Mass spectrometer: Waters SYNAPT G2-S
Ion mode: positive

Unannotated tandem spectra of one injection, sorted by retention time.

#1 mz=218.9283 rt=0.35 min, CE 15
114.956 233
114.960 562
115.056 999
121.066 318
128.870 318
131.964 583
132.967 590
143.070 568
146.072 454
148.907 677
149.027 545
151.920 431
152.026 500
156.976 590
159.018 522
163.078 340
185.064 431
196.919 681

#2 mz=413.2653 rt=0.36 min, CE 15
111.979 254
119.086 410
216.861 490
220.000 436
248.831 381
250.845 291
267.842 454
269.830 272
280.789 381
282.864 254
284.837 999
297.853 781
301.143 309
308.137 454
308.805 309
311.834 726
313.807 272
318.765 291
328.794 272
335.758 745
356.779 454
367.039 599
379.791 490

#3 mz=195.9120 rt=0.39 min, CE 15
100.076 460
119.969 258
120.956 286
123.041 379
137.158 706
138.068 999
140.965 448
160.169 258
177.031 293
184.912 500

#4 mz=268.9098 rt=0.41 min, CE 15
120.908 226
132.901 612
132.907 411
132.931 226
137.119 387
146.928 290
148.920 869
149.905 370
155.860 242
166.934 999
168.924 306
169.936 290
179.913 226
182.882 258
191.926 403
192.885 403
192.915 854
198.932 693
210.880 435
210.891 242
212.880 338
218.831 258
221.883 854
226.041 741
226.118 290
230.843 516

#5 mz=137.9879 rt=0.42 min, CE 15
100.955 789
124.964 999

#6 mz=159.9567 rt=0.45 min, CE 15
103.847 716
113.966 954
119.083 681
131.049 908
135.044 681
136.070 999
149.041 954

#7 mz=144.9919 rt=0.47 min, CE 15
144.100 999

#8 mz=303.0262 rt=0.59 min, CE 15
108.962 305
109.962 116
126.974 139
127.986 60
138.972 219
139.975 92
153.982 313
154.967 125
154.983 182
155.968 129
155.980 97
156.965 50
170.944 88
182.961 999
183.963 235
184.959 528
185.962 64
194.930 107
196.987 277
198.937 79
200.940 57
200.972 114
214.917 54
238.921 139
240.919 54
242.993 191
244.902 50
299.072 49

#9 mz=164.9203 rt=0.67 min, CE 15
104.063 910
140.068 999
158.964 849

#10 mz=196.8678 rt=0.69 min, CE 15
104.732 692
110.070 999
175.553 999

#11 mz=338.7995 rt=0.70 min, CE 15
109.039 172
110.061 678
119.052 299
141.020 207
154.041 195
154.056 287
164.973 264
166.053 230
166.084 999
180.902 184
182.052 490
182.060 855
183.082 344
185.090 264
191.042 172
196.866 161
198.868 562
200.031 230
226.949 172
228.052 184
235.144 230
273.719 746
279.012 264
297.131 299
315.759 241
323.166 666
323.779 368

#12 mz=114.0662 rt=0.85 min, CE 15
110.815 521
114.066 999

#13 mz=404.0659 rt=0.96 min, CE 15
109.991 248
121.995 343
123.012 305
124.992 362
132.990 295
154.965 524
161.071 448
164.057 267
168.981 371
186.995 286
188.031 333
195.052 390
207.008 257
211.044 400
215.018 612
225.024 381
228.026 257
230.118 448
236.997 761
239.059 267
242.094 333
242.920 257
284.139 942
291.141 324
293.087 999
361.036 257
370.066 571
376.459 305

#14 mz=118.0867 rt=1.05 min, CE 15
117.058 999
118.084 999

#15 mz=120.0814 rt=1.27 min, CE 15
103.055 999
104.059 371
116.876 127
120.080 326
120.084 700

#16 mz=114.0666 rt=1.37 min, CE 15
112.595 999

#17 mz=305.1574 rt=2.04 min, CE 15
305.157 999
305.230 17

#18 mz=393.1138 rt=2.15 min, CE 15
100.991 93
115.005 96
115.009 106
115.956 75
130.064 134
159.036 79
160.989 83
169.076 124
173.997 77
189.045 77
199.022 105
204.007 74
205.012 77
216.087 520
217.085 73
217.092 93
219.032 128
219.062 999
220.067 86
225.065 179
233.069 133
240.085 309
247.083 72
249.041 100
271.071 125
300.110 288
335.099 82
393.113 759

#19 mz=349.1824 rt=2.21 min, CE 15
107.047 58
109.076 46
113.040 42
125.023 40
128.069 61
131.086 80
136.022 85
140.019 65
148.076 61
148.095 40
148.930 41
149.057 52
153.070 36
157.043 41
158.058 49
162.093 36
175.002 63
176.066 62
176.112 39
177.057 95
177.089 44
189.062 41
193.025 68
224.005 44
233.070 36
271.063 43
333.159 42
349.183 999

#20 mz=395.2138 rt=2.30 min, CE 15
103.039 999
105.036 80
113.061 92
116.999 86
117.069 80
132.102 80
135.083 68
147.011 105
161.095 80
162.045 80
170.063 77
174.022 203
192.037 89
193.035 157
195.024 74
199.878 86
232.088 77
254.001 98
259.073 83
261.132 68
264.075 101
265.123 129
302.679 86
309.247 86
348.132 86
360.213 71
361.916 77
395.211 226

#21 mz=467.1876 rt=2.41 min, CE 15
291.156 45
293.173 30
349.184 112
350.186 315
351.188 107
407.188 166
408.192 999
409.193 371
410.195 56

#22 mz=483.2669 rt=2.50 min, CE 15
119.086 17
151.080 13
173.098 16
203.073 15
207.101 19
249.049 13
269.981 18
290.176 15
297.093 18
304.156 17
307.151 27
308.183 28
309.166 13
310.171 14
311.156 16
311.186 20
342.073 14
422.159 20
457.059 13
481.262 17
483.267 999

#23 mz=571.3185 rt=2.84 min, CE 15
103.037 23
148.082 22
159.982 11
186.971 12
199.020 11
254.152 13
265.041 18
273.095 12
287.142 11
312.383 11
323.128 13
343.381 13
346.995 11
349.054 11
353.926 11
397.087 12
397.126 19
411.158 18
448.146 16
493.131 13
503.905 21
569.758 12
571.318 999

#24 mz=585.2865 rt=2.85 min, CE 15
525.287 105
526.290 999
527.292 341
528.293 46

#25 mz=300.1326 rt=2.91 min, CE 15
100.076 346
102.056 895
105.070 325
110.032 554
114.970 337
117.069 373
119.049 325
124.048 301
143.086 927
147.116 337
149.024 335
152.063 806
153.019 999
159.030 385
162.982 698
163.979 397
171.066 650
174.072 433
174.214 421
177.021 361
177.089 421
182.064 698
203.072 301
219.074 385
228.101 409
245.080 361
284.051 445
288.325 361

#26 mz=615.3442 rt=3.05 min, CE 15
614.342 999
615.344 437

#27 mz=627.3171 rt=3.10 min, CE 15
569.312 237
570.316 61
571.318 12
627.318 999

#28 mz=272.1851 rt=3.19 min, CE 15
105.069 452
110.973 367
115.052 416
117.068 550
119.047 459
126.969 418
128.056 432
129.070 601
130.079 316
143.084 428
149.997 408
153.026 398
153.065 398
154.065 438
157.063 296
160.985 683
165.075 459
183.080 438
185.131 469
187.008 451
189.030 347
189.973 357
191.971 500
201.992 357
213.986 326
217.015 612
232.986 652
272.181 999

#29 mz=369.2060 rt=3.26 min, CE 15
100.991 434
115.009 217
122.069 461
130.064 400
144.955 298
145.015 999
145.147 230
148.050 251
150.987 339
163.976 630
189.039 297
189.045 762
196.989 447
221.063 217
223.106 278
233.070 393
234.076 235
250.042 237
252.155 251
254.872 224
257.126 244
265.038 536
277.092 269
277.098 272
285.079 237
303.113 285
309.688 393
369.204 560

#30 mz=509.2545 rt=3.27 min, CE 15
110.985 368
127.005 381
130.066 539
140.985 762
168.004 526
172.109 381
173.066 539
194.060 434
204.046 697
213.049 526
220.116 408
237.186 381
252.002 500
255.109 434
262.079 697
273.108 749
302.086 657
319.955 434
331.139 999
337.139 403
344.041 447
345.136 368
349.081 815
382.126 421
398.054 473
401.069 592
471.195 404
491.192 421
